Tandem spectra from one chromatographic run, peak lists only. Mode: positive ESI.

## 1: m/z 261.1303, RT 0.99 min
# Product m/z,RA [%]
44.055,20
70.061,100
81.067,20
88.071,20
104.046,20
115.057,20
174.049,20
184.973,20
215.083,20
243.239,20

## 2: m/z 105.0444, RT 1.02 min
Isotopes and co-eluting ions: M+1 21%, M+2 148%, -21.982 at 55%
# Product m/z,RA [%]
44.050,50
45.051,50
45.060,100
51.025,50
77.034,50
78.030,50
105.046,50

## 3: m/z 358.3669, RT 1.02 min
# Product m/z,RA [%]
45.032,1
57.069,1
70.066,2
71.087,1
88.076,5
89.060,1
102.088,2
106.087,8
120.065,1
133.083,1
264.027,1
314.338,1
340.358,8
341.086,1
358.364,100

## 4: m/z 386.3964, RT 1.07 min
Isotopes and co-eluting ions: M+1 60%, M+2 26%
# Product m/z,RA [%]
45.030,5
60.042,5
87.041,5
97.066,5
103.075,5
113.064,5
126.014,5
286.107,5
386.400,100

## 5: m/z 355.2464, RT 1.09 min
# Product m/z,RA [%]
73.048,4
109.023,11
109.035,4
140.999,4
141.071,7
152.061,4
153.005,20
169.063,14
181.055,5
181.070,9
197.058,12
257.086,7
257.106,7
261.019,100
273.079,9
273.098,20
274.090,9
303.313,7

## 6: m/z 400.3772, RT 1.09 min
# Product m/z,RA [%]
85.025,17
88.074,17
262.024,17
338.336,70
338.346,87
356.345,96
356.368,100
364.333,17

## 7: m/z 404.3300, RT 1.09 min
# Product m/z,RA [%]
88.072,100
172.159,50
186.193,100
200.193,50
228.192,50
244.169,50
246.204,100
246.217,100
290.217,50

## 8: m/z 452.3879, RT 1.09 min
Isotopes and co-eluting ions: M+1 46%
# Product m/z,RA [%]
45.031,50
89.065,100
120.066,50
133.081,100
177.110,50
239.138,50
239.155,50
404.399,50

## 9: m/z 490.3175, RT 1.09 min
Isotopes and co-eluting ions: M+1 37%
# Product m/z,RA [%]
73.065,33
89.064,100
103.077,67
133.081,67
147.104,33
175.090,33
177.104,33
177.119,33

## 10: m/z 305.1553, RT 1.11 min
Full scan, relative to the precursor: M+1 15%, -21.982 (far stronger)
# Product m/z,RA [%]
71.085,50
89.064,100
130.065,50
242.249,50
287.197,50

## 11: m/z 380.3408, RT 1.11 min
# Product m/z,RA [%]
89.057,100
305.158,100
380.336,100

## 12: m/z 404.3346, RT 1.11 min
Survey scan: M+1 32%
# Product m/z,RA [%]
74.053,33
88.074,100
106.089,33
134.083,33
186.181,100
200.159,33
200.212,33
228.186,33
244.193,100
246.195,67
246.219,100
262.194,100

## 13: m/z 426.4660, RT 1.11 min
# Product m/z,RA [%]
60.076,33
85.022,33
144.098,33
354.337,100
390.318,33

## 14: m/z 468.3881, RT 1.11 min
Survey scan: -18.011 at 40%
# Product m/z,RA [%]
45.030,50
89.055,100
133.079,100
177.110,50

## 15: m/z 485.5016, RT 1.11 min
# Product m/z,RA [%]
228.231,9
256.255,100
284.299,6

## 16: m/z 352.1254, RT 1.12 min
# Product m/z,RA [%]
44.049,50
55.053,50
151.075,50
173.062,50
176.066,50
237.093,50
279.103,100
279.115,50
309.076,50

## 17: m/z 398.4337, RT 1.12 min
# Product m/z,RA [%]
148.117,3
198.047,3
336.328,6
398.433,100

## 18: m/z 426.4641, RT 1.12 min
# Product m/z,RA [%]
85.028,37
133.084,7
144.098,7
184.065,7
265.234,7
354.315,13
354.342,20
398.433,7
426.460,100

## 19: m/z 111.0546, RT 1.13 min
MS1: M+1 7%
# Product m/z,RA [%]
54.032,14
55.045,5
56.053,6
81.044,53
82.054,100
83.063,21

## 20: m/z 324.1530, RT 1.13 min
# Product m/z,RA [%]
90.053,33
120.085,100
207.115,67

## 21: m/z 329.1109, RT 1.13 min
# Product m/z,RA [%]
69.066,33
90.061,33
98.982,100
98.991,67
124.039,33
211.036,67
213.066,33
222.051,33
223.040,33
240.060,33
241.043,33
251.019,33
251.039,33
268.075,33
269.040,67

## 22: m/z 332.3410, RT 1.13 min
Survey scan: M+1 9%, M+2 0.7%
# Product m/z,RA [%]
44.051,4
57.067,4
58.072,4
70.063,4
71.069,4
88.074,7
89.080,5
102.090,5
103.092,4
106.081,4
107.088,5
108.089,4
312.318,7
314.326,9
330.335,76
332.345,100

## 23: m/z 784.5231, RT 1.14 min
# Product m/z,RA [%]
86.091,9
184.078,100
725.482,27
782.104,9

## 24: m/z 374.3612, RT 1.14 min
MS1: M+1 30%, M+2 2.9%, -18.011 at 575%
# Product m/z,RA [%]
57.070,4
70.063,4
85.096,4
88.072,4
102.095,7
120.059,4
131.061,4
133.079,4
294.301,4
312.338,47
326.327,4
326.345,4
330.332,4
338.331,7
356.064,4
356.345,7
356.371,4
374.358,100

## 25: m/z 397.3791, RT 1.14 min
# Product m/z,RA [%]
149.129,33
175.141,33
312.336,67
374.336,33
374.361,100
374.383,67

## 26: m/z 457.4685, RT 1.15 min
# Product m/z,RA [%]
228.229,100
256.258,100
284.285,25
345.155,25
457.474,25

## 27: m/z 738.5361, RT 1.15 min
# Product m/z,RA [%]
184.065,33
597.465,33
597.486,67
597.517,100
679.440,33
695.448,33

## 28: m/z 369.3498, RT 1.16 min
# Product m/z,RA [%]
57.065,33
81.067,33
83.084,33
97.105,33
130.077,33
130.088,67
131.087,33
147.115,33
161.134,33
162.043,100
219.052,67
233.223,33
234.082,33
282.097,33
316.330,67
327.079,33

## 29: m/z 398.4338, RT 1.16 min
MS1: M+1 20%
# Product m/z,RA [%]
60.041,3
88.022,3
120.062,3
120.080,3
230.248,3
230.260,6
309.076,3
398.428,100

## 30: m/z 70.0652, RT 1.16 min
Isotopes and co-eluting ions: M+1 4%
# Product m/z,RA [%]
41.040,9
42.037,19
43.059,19
44.054,19
68.047,28
68.056,9
70.068,100

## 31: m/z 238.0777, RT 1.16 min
# Product m/z,RA [%]
45.031,67
55.052,33
57.033,33
59.051,67
60.043,33
74.002,33
87.040,33
89.059,100
100.019,100
105.031,33
119.009,33
132.044,33
164.068,33
211.071,67
211.087,33

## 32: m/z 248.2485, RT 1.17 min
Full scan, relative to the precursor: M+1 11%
# Product m/z,RA [%]
44.049,18
44.055,18
57.070,35
58.072,18
70.067,35
71.068,35
87.041,18
88.076,35
89.075,35
112.062,18
136.059,18
148.093,18
230.233,35
230.241,35
230.250,18
248.248,100

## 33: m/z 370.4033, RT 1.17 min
# Product m/z,RA [%]
81.072,4
95.085,4
109.102,4
123.109,4
130.080,4
202.214,7
230.241,4
290.258,4
370.402,100

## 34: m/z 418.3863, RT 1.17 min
# Product m/z,RA [%]
89.052,6
116.057,6
256.253,6
312.316,17
312.336,23
344.320,12
356.352,12
400.354,12
400.365,6
418.384,100

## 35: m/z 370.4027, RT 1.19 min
# Product m/z,RA [%]
57.072,6
62.058,3
69.072,6
70.065,3
89.059,3
102.051,3
106.052,3
106.079,3
109.101,3
119.077,3
121.091,3
130.081,3
135.117,3
147.109,6
202.210,6
230.237,6
352.321,6
370.407,100

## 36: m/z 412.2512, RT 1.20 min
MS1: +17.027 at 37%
# Product m/z,RA [%]
70.058,8
70.070,16
85.022,8
130.088,100

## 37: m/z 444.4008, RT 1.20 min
# Product m/z,RA [%]
131.075,12
256.262,12
338.367,12
382.339,12
382.372,12
426.401,12
444.395,100

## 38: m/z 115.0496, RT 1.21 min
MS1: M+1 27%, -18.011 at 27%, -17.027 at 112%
# Product m/z,RA [%]
42.033,10
43.018,28
44.012,41
45.047,7
53.005,37
55.030,18
70.028,100
73.039,38
80.018,4
97.038,5
97.048,4
98.023,23

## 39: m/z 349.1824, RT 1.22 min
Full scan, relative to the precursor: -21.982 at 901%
# Product m/z,RA [%]
81.067,100
91.056,100
111.050,100
133.071,100
220.181,100
261.092,100
287.285,100

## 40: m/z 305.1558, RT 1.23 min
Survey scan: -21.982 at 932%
# Product m/z,RA [%]
41.038,34
44.049,34
56.051,34
58.059,66
69.073,100
70.060,34
85.100,34
88.070,66
89.081,34
90.080,34
91.057,100
92.057,34
122.083,66
213.239,66
242.245,66
277.095,66
287.297,66
287.311,66

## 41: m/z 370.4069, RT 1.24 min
# Product m/z,RA [%]
85.100,34
147.111,34
198.138,34
230.256,34
271.058,34
285.072,34
326.365,34
352.319,100

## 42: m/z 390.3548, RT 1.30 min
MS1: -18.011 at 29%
# Product m/z,RA [%]
45.034,3
87.041,7
88.079,3
89.055,11
90.063,3
132.101,3
133.084,4
134.085,4
135.091,4
256.260,14
274.272,6
274.293,4
284.301,14
292.306,4
316.287,16
318.305,5
328.315,54
390.360,100

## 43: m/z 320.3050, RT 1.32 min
# Product m/z,RA [%]
57.067,8
58.070,5
70.068,10
71.064,8
88.075,23
89.077,10
89.087,5
90.083,5
102.090,8
103.095,5
104.094,5
256.262,50
257.262,18
257.284,13
258.268,79
302.298,15
318.289,13
320.308,100

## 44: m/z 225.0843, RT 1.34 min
# Product m/z,RA [%]
127.071,50
209.020,100

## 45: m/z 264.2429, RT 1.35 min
# Product m/z,RA [%]
200.210,100
202.202,50
219.162,50
264.239,50

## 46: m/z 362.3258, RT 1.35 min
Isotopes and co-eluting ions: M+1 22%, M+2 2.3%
# Product m/z,RA [%]
70.061,4
88.075,6
102.088,3
132.099,5
146.112,3
256.258,42
300.290,89
344.307,3
362.330,100

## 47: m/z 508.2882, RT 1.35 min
# Product m/z,RA [%]
44.045,33
256.255,67
300.266,33
300.288,67
300.302,33
362.322,67
367.279,100

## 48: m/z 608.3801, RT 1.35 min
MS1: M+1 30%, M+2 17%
# Product m/z,RA [%]
89.060,67
133.092,67
177.114,67
184.072,100
279.274,33
496.263,33
503.299,33
591.360,100
608.379,67

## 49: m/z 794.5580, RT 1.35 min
# Product m/z,RA [%]
184.066,100
611.540,15
653.510,44
653.542,30
653.563,15
653.603,15
735.447,15

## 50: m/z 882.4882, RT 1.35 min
# Product m/z,RA [%]
305.981,20
882.488,100

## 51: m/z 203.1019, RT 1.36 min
# Product m/z,RA [%]
42.033,4
44.051,9
77.040,9
81.044,8
82.067,6
83.050,6
84.034,36
84.083,6
99.060,40
104.048,6
124.054,6
127.051,18
130.067,100
132.045,82
152.062,6
156.062,6
157.073,9
158.066,8

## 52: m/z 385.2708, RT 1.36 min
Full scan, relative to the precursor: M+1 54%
# Product m/z,RA [%]
77.034,50
79.059,50
91.054,100
93.073,100
107.083,50
117.067,50
119.087,50
121.106,50
129.069,50
133.094,50
300.086,50

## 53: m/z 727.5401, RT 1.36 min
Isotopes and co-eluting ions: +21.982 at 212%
# Product m/z,RA [%]
288.248,20
363.266,20
364.266,20
365.248,20
586.510,20
667.500,40
668.429,40
668.495,60
727.534,100

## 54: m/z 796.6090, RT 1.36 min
# Product m/z,RA [%]
184.070,100
264.253,20
523.439,20
654.555,20
655.551,60
655.598,20
737.426,40
737.476,40
737.518,40
753.486,20

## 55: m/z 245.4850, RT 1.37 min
# Product m/z,RA [%]
57.068,50
69.065,50
93.067,50
102.094,50
121.095,50
130.059,50
131.072,100
200.073,50
218.212,100

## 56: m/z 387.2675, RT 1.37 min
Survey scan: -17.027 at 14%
# Product m/z,RA [%]
116.051,25
130.043,25
226.246,25
267.212,25
284.239,100
284.268,50
287.051,25

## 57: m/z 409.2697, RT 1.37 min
# Product m/z,RA [%]
69.067,50
83.085,50
112.992,50
130.078,50
169.026,100

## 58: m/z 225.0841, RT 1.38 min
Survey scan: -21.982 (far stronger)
# Product m/z,RA [%]
45.033,33
56.058,33
57.035,33
67.054,100
69.065,33
77.032,33
95.078,33
101.946,33
105.033,33
123.061,33
136.051,33
150.045,33
166.063,33
182.080,33
197.091,33
209.032,33
225.087,33

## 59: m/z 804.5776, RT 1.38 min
# Product m/z,RA [%]
184.078,100
184.086,25
390.288,25
413.290,25
413.321,25
621.502,25
663.527,25
663.567,25
786.583,25

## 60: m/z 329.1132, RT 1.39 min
# Product m/z,RA [%]
45.031,52
45.039,26
80.970,13
89.053,26
90.061,13
93.065,13
96.043,13
98.987,65
133.086,13
134.090,13
211.044,100
213.054,26
222.053,39
240.056,26
240.071,26
240.084,26
241.061,26
269.037,39

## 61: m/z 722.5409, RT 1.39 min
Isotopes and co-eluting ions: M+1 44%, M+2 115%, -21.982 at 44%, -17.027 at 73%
# Product m/z,RA [%]
145.095,25
184.076,75
185.073,25
359.260,100
361.263,25
364.248,50
581.502,25

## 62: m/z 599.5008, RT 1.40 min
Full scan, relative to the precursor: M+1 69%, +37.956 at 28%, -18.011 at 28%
# Product m/z,RA [%]
133.092,25
203.180,25
313.263,50
313.285,50
599.507,100

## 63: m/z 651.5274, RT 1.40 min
# Product m/z,RA [%]
81.072,9
133.086,9
160.036,17
176.064,9
184.070,43
185.071,9
335.105,17
474.356,9
651.535,100

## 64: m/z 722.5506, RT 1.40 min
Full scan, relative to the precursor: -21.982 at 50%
# Product m/z,RA [%]
184.066,25
186.076,25
223.156,25
359.255,75
359.266,100
364.266,50
581.498,25

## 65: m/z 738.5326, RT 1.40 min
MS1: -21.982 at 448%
# Product m/z,RA [%]
160.038,16
361.298,31
378.275,16
597.465,31
597.496,31
679.454,31
679.472,31
695.451,31
720.445,31
738.529,100

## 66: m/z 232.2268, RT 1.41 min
# Product m/z,RA [%]
132.078,5
133.092,8
146.051,3
150.066,3
160.070,22
161.082,100

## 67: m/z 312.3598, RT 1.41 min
# Product m/z,RA [%]
57.067,100
60.078,100
67.049,100
87.041,100
232.162,100

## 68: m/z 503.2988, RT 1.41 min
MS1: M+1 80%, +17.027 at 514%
# Product m/z,RA [%]
45.032,33
89.057,67
133.086,100
177.099,33
265.275,33
281.045,33
399.022,33

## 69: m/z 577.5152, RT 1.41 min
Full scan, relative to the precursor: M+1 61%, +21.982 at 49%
# Product m/z,RA [%]
57.069,6
67.054,6
89.057,6
95.080,11
97.093,6
99.114,6
109.098,6
239.220,6
239.242,6
247.226,6
265.241,11
577.520,100

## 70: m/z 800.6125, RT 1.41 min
# Product m/z,RA [%]
86.091,5
184.078,46
617.451,5
650.402,5
741.438,15
741.450,5
741.503,5
798.188,5
800.604,100

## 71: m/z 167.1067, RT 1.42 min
# Product m/z,RA [%]
43.020,50
94.060,50
122.067,50
150.066,100

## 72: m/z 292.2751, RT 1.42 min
# Product m/z,RA [%]
70.063,50
74.057,50
88.075,50
102.097,50
106.058,50
160.104,100
228.235,100
229.230,50
230.237,100
244.237,50
274.276,50

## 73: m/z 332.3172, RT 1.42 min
# Product m/z,RA [%]
70.066,100
87.041,50
88.076,50
91.052,50
130.086,50
240.269,100
284.296,50
314.316,50
314.338,50

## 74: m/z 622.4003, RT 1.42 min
# Product m/z,RA [%]
89.052,50
103.073,50
605.374,100

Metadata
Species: Homo sapiens
MS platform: ABI Sciex 6600 TripleTOF
Sample: material: Cultured cells; strain: PLC/PRF/5 (PLC) hepatocellular carcinoma cell line; genotype: wild type; chromatography: HILIC; ACQUITY UPLC BEH Amide (100 x 2.1mm,1.7um)
Project: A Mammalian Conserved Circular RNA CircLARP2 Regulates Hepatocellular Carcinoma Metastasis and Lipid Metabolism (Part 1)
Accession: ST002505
